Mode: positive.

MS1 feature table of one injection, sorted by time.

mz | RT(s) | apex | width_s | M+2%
161.064 | 160 | 5.4e1 | 3 | -
194.081 | 160 | 3.3e1 | 3 | -
102.014 | 161 | 4.2e1 | 26 | -
449.214 | 163 | 6.8e1 | 2 | -
282.974 | 164 | 6.7e1 | 3 | -
111.019 | 164 | 4.1e1 | 25 | -
102.013 | 165 | 4.2e1 | 5 | -
415.104 | 165 | 3.4e1 | 3 | -
439.213 | 168 | 5.3e1 | 3 | -
367.115 | 169 | 4.9e1 | 3 | -
170.102 | 169 | 3.7e1 | 5 | -
518.039 | 169 | 3.4e1 | 4 | -
453.046 | 169 | 1.3e2 | 2 | -
401.142 | 169 | 8.8e1 | 3 | -
449.212 | 170 | 1.4e2 | 3 | -
355.105 | 172 | 1.3e2 | 3 | -
319.121 | 173 | 3.9e1 | 4 | -
194.139 | 174 | 9.1e1 | 3 | -
146.063 | 175 | 1.3e2 | 3 | -
361.024 | 175 | 9.1e1 | 3 | -
219.077 | 176 | 7.5e1 | 3 | -
130.967 | 177 | 8.8e1 | 63 | -
186.956 | 179 | 7.1e1 | 46 | -
298.093 | 184 | 7.6e1 | 2 | -
471.184 | 184 | 3.9e1 | 5 | -
475.966 | 184 | 5.8e1 | 2 | -
471.177 | 184 | 4.7e1 | 4 | -
324.090 | 184 | 3.7e1 | 2 | -
268.101 | 186 | 5.3e1 | 4 | -
334.027 | 188 | 1.3e2 | 3 | -
379.059 | 188 | 5.1e1 | 3 | -
483.195 | 189 | 1.2e2 | 3 | -
117.091 | 189 | 7.3e1 | 2 | -
347.125 | 189 | 6.8e1 | 3 | -
325.144 | 189 | 3.4e1 | 3 | -
130.007 | 191 | 5.2e1 | 8 | -
607.145 | 191 | 4.2e1 | 3 | -
193.052 | 192 | 6.5e1 | 3 | -
413.133 | 192 | 4.5e1 | 3 | -
191.032 | 193 | 1.4e2 | 2 | -
186.958 | 193 | 6.6e1 | 15 | -
410.096 | 196 | 3.7e1 | 4 | -
158.002 | 197 | 1.0e2 | 62 | -
113.964 | 197 | 1.4e2 | 63 | -
128.951 | 197 | 7.7e1 | 84 | -
468.065 | 199 | 8.4e1 | 4 | -
550.022 | 200 | 1.1e2 | 3 | -
234.098 | 200 | 9.3e1 | 2 | -
798.101 | 200 | 8.7e1 | 2 | -
532.052 | 200 | 7.7e1 | 3 | -
518.061 | 200 | 6.6e1 | 3 | -
1044.114 | 200 | 5.7e1 | 4 | -
306.024 | 200 | 5.6e1 | 5 | -
573.136 | 200 | 5.2e1 | 2 | -
469.061 | 200 | 4.8e1 | 4 | -
1011.147 | 200 | 1.2e2 | 2 | -
138.127 | 200 | 7.5e1 | 3 | -
1013.132 | 200 | 7.0e1 | 4 | -
204.121 | 200 | 6.8e1 | 3 | -
960.144 | 200 | 6.6e1 | 3 | -
990.189 | 200 | 5.8e1 | 2 | -
1533.194 | 200 | 5.6e1 | 2 | -
449.053 | 200 | 4.2e1 | 4 | -
136.111 | 200 | 3.5e1 | 3 | -
502.976 | 201 | 9.0e1 | 4 | -
436.134 | 201 | 4.1e1 | 4 | -
127.039 | 201 | 3.6e1 | 3 | -
179.110 | 201 | 3.4e1 | 2 | -
422.010 | 201 | 7.9e1 | 4 | -
440.028 | 205 | 1.1e2 | 3 | -
425.073 | 205 | 3.5e1 | 3 | -
225.074 | 206 | 1.2e2 | 3 | -
411.083 | 206 | 8.3e1 | 3 | -
404.149 | 206 | 7.9e1 | 4 | -
193.084 | 206 | 7.7e1 | 3 | -
208.063 | 206 | 4.6e1 | 5 | -
161.058 | 206 | 4.1e1 | 2 | -
654.177 | 208 | 1.4e2 | 4 | -
186.956 | 209 | 6.9e1 | 22 | -
141.959 | 210 | 9.2e1 | 31 | -
757.189 | 213 | 7.4e1 | 5 | -
193.046 | 213 | 6.1e1 | 2 | -
757.199 | 214 | 8.1e1 | 4 | -
158.002 | 214 | 1.1e2 | 28 | -
611.135 | 215 | 9.2e1 | 4 | -
130.966 | 216 | 9.2e1 | 28 | -
130.008 | 219 | 5.4e1 | 20 | -
102.013 | 219 | 4.6e1 | 28 | -
268.096 | 219 | 3.8e1 | 3 | -
111.018 | 220 | 5.1e1 | 27 | -
369.109 | 221 | 1.1e2 | 3 | -
125.023 | 221 | 4.5e1 | 3 | -
189.093 | 222 | 4.3e1 | 3 | -
353.127 | 222 | 5.5e1 | 3 | -
422.126 | 224 | 4.5e1 | 3 | -
795.109 | 224 | 4.1e1 | 3 | -
440.135 | 224 | 6.5e1 | 2 | -
654.181 | 226 | 9.5e1 | 3 | -
130.968 | 227 | 7.9e1 | 8 | -
521.183 | 228 | 4.4e1 | 3 | -
